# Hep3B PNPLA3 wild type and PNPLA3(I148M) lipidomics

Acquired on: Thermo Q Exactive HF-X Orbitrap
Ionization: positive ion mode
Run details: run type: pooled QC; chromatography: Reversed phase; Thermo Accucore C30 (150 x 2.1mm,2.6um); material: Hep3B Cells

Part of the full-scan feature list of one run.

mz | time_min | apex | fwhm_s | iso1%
820.6085 | 11.91 | 3.7e6 | 8 | 48
341.3049 | 11.91 | 3.6e6 | 9 | -
367.3205 | 11.91 | 2.6e6 | 10 | 26
1551.1201 | 11.91 | 2.2e6 | 10 | 98
777.5632 | 11.91 | 1.3e6 | 11 | -
741.6326 | 11.91 | 1.0e6 | 10 | -
868.5869 | 11.91 | 8.4e5 | 3 | -
807.6371 | 11.91 | 7.9e5 | 13 | -
1508.0694 | 11.93 | 2.2e6 | 7 | 87
1488.1003 | 11.93 | 1.9e6 | 10 | 89
803.5791 | 11.93 | 1.4e6 | 8 | -
766.3436 | 11.93 | 9.8e5 | 6 | -
817.3908 | 11.93 | 9.3e5 | 10 | -
1528.1188 | 11.93 | 9.2e5 | 6 | -
778.9020 | 11.93 | 8.5e5 | 7 | -
591.5340 | 11.93 | 8.4e5 | 4 | -
803.8929 | 11.93 | 7.7e5 | 7 | -
772.7814 | 11.93 | 7.6e5 | 5 | -
1512.0986 | 11.94 | 3.1e6 | 9 | 84
1519.1476 | 11.94 | 2.9e6 | 10 | -
1532.0644 | 11.94 | 2.8e6 | 7 | 113
563.5034 | 11.94 | 2.1e6 | 9 | 34
602.5220 | 11.94 | 1.9e6 | 10 | -
1557.1667 | 11.94 | 1.6e6 | 16 | -
1574.1134 | 11.94 | 1.3e6 | 6 | 68
795.5989 | 11.94 | 1.2e6 | 10 | -
1550.1168 | 11.95 | 2.2e6 | 12 | -
1521.1542 | 11.95 | 1.7e6 | 16 | -
1655.1117 | 11.95 | 1.5e6 | 5 | -
810.5108 | 11.95 | 1.0e6 | 9 | -
889.5794 | 11.97 | 7.6e6 | 6 | 51
1576.1297 | 11.97 | 2.2e6 | 11 | 84
653.5498 | 11.97 | 2.0e6 | 7 | -
1553.1326 | 11.97 | 1.7e6 | 17 | -
214.4795 | 11.97 | 1.7e6 | 7 | -
913.5773 | 11.97 | 1.3e6 | 4 | -
911.5621 | 11.97 | 1.3e6 | 9 | -
1657.1179 | 11.97 | 1.2e6 | 5 | -
684.6116 | 11.97 | 9.5e5 | 31 | -
852.5729 | 11.97 | 8.1e5 | 23 | -
760.3697 | 11.97 | 7.1e5 | 4 | -
930.6060 | 11.98 | 3.5e6 | 6 | 63
818.5683 | 11.98 | 3.0e6 | 15 | 77
1514.1126 | 11.98 | 2.7e6 | 12 | 76
1499.0849 | 11.98 | 8.7e5 | 8 | -
1517.1304 | 11.98 | 8.5e5 | 5 | -
1472.0692 | 11.98 | 6.2e5 | 7 | -
851.5635 | 11.98 | 6.1e5 | 12 | -
1579.1480 | 12.00 | 9.5e5 | 9 | -
1496.0683 | 12.00 | 8.8e5 | 11 | -
1559.0874 | 12.00 | 7.9e5 | 8 | 109
1545.1591 | 12.00 | 6.5e5 | 3 | -
627.5344 | 12.01 | 5.4e6 | 10 | 48
790.5357 | 12.01 | 3.5e6 | 9 | 46
1540.1272 | 12.01 | 2.0e6 | 10 | 87
1536.0947 | 12.01 | 2.0e6 | 10 | 83
651.5344 | 12.01 | 1.1e6 | 12 | 55
1476.1000 | 12.01 | 8.1e5 | 9 | -
674.5116 | 12.01 | 7.7e5 | 7 | -
1498.0815 | 12.03 | 1.5e6 | 7 | -
819.6091 | 12.03 | 1.4e6 | 30 | -
816.6200 | 12.03 | 6.3e5 | 16 | -
933.6241 | 12.03 | 6.0e5 | 8 | -
685.2038 | 12.04 | 1.5e6 | 10 | -
772.5021 | 12.04 | 1.4e6 | 10 | -
752.5201 | 12.04 | 1.1e6 | 6 | -
1564.1263 | 12.04 | 8.0e5 | 13 | 111
823.5436 | 12.04 | 6.8e5 | 17 | -
687.2009 | 12.04 | 6.6e5 | 7 | -
792.5902 | 12.06 | 7.1e6 | 20 | 49
716.5582 | 12.06 | 4.8e6 | 20 | -
589.5191 | 12.06 | 2.7e6 | 10 | 53
850.5595 | 12.06 | 1.0e6 | 11 | -
1500.0948 | 12.06 | 9.6e5 | 12 | -
1502.1091 | 12.06 | 9.0e5 | 9 | -
692.5586 | 12.07 | 3.6e6 | 24 | 46
684.2029 | 12.07 | 1.9e6 | 12 | -
526.4313 | 12.07 | 1.6e6 | 30 | -
700.5274 | 12.07 | 6.8e5 | 11 | -
713.6557 | 12.08 | 2.7e6 | 10 | -
824.6072 | 12.08 | 1.6e6 | 19 | 28
1306.0653 | 12.08 | 1.2e6 | 8 | 89
686.2016 | 12.08 | 8.6e5 | 19 | -
700.6067 | 12.08 | 7.5e5 | 23 | -
582.5092 | 12.08 | 7.3e5 | 14 | -
695.6449 | 12.08 | 6.4e5 | 7 | -
776.5165 | 12.10 | 1.3e6 | 4 | -
1076.0319 | 12.10 | 1.2e6 | 7 | 88
1124.9766 | 12.10 | 9.0e5 | 7 | -
1332.0798 | 12.10 | 8.5e5 | 7 | 92
1313.1071 | 12.10 | 8.3e5 | 8 | -
1501.0995 | 12.10 | 8.1e5 | 17 | -
1522.0816 | 12.10 | 7.9e5 | 8 | 91
1508.0676 | 12.10 | 7.8e5 | 7 | -
264.2684 | 12.11 | 3.9e6 | 8 | 19
502.4979 | 12.11 | 3.5e6 | 8 | 37
1344.0797 | 12.11 | 1.1e6 | 7 | -
639.5348 | 12.11 | 6.7e5 | 11 | -
1292.0492 | 12.11 | 6.4e5 | 5 | -
613.5187 | 12.13 | 4.5e6 | 6 | 45
